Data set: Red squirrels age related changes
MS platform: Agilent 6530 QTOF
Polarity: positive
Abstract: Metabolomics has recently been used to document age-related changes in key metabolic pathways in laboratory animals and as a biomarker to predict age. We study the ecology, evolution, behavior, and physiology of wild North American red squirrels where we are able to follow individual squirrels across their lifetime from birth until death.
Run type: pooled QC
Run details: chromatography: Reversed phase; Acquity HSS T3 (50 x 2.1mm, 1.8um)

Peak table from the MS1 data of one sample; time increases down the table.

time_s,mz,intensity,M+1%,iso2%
1035,276.200,1.3e4,21,7
1035,259.171,2.3e3,-,-
1036,309.169,6.5e3,21,-
1036,185.152,2.6e3,-,-
1037,207.136,3.6e3,-,-
1038,343.175,2.9e3,-,-
1038,193.123,3.2e3,-,-
1038,272.259,2.4e3,-,-
1040,318.300,3.1e3,25,-
1041,349.201,2.4e3,23,-
1041,140.994,2.6e3,-,-
1042,143.961,7.7e3,-,-
1042,213.150,2.6e3,-,-
1042,235.148,2.3e3,-,-
1046,139.966,3.6e3,-,-
1047,265.187,2.8e3,-,-
1048,283.174,3.5e3,-,-
1048,230.248,8.0e3,17,-
1049,223.166,6.0e3,-,-
1050,273.103,6.9e3,-,-
1050,134.566,4.9e3,-,-
1050,155.078,2.7e3,-,-
1051,140.989,2.7e3,-,-
1051,268.125,2.6e3,-,-
1052,158.055,1.3e4,23,-
1052,149.060,1.1e4,13,-
1052,234.590,4.6e3,-,-
1052,312.067,2.9e3,-,-
1052,326.046,2.8e3,-,-
1053,279.055,5.5e3,-,-
1053,311.211,5.5e3,-,-
1053,303.232,2.5e3,27,-
1053,217.085,4.9e3,17,-
1053,321.242,4.6e3,26,-
1053,193.123,3.3e3,-,-
1053,137.542,3.1e3,-,-
1055,317.188,4.2e3,-,-
1055,277.180,3.6e3,23,-
1056,290.270,1.0e4,19,-
1057,274.275,4.0e3,-,-
1057,110.009,4.8e3,-,-
1057,140.992,2.3e3,-,-
1058,405.228,3.3e3,-,-
1058,254.219,2.5e3,-,-
1058,289.238,4.8e3,-,-
1058,327.188,3.7e3,-,-
1058,235.202,3.1e3,-,-
1059,253.217,1.2e4,18,-
1060,334.294,2.3e3,-,-
1061,409.165,2.7e3,34,-
1061,129.982,2.8e3,-,-
1062,251.160,2.8e3,25,-
1062,97.969,6.8e3,-,-
1062,200.025,2.4e3,-,-
1063,172.170,1.2e4,13,-
1064,307.189,8.9e3,17,-
1064,194.147,2.9e3,-,-
1064,249.182,4.4e3,21,-
1065,461.254,3.9e3,34,-
1065,140.992,2.6e3,-,-
1066,519.256,2.8e3,28,-
1066,149.004,2.9e3,-,-
1067,143.032,2.4e3,-,-
1068,143.961,8.2e3,-,-
1069,251.164,3.5e3,18,-
1069,167.013,7.1e3,-,-
1070,295.191,6.7e3,-,-
1070,423.201,5.6e3,23,-
1070,279.100,4.2e3,27,-
1071,317.187,4.4e3,-,-
1071,549.268,3.6e3,28,-
1072,140.994,2.8e3,-,-
1072,421.274,2.3e3,46,-
1073,357.205,3.2e3,29,-
1073,158.998,1.2e4,-,-
1074,230.248,7.1e3,19,-
1075,128.988,7.1e3,-,-
1076,223.132,1.0e4,-,-
1078,251.164,5.7e3,-,-
1079,269.176,6.8e3,28,-
1079,221.152,2.7e3,-,-
1079,344.227,6.2e3,32,-
1079,405.260,2.3e3,-,-
1081,827.066,2.4e3,-,-
1081,810.582,3.4e3,83,-
1081,838.301,3.2e3,55,-
1081,453.301,3.1e3,33,-
1081,838.052,2.7e3,87,-
1082,660.058,1.1e4,11,-
1082,660.258,7.7e3,-,-
1082,435.290,5.3e3,36,-
1082,663.252,4.9e3,22,-
1082,663.451,3.9e3,29,-
1082,663.652,3.2e3,-,-
1082,663.852,2.5e3,-,-
1082,659.858,9.6e3,19,-
1082,817.065,7.6e3,-,-
1082,828.064,6.7e3,-,-
1082,659.658,5.8e3,50,-
1082,660.458,5.1e3,-,-
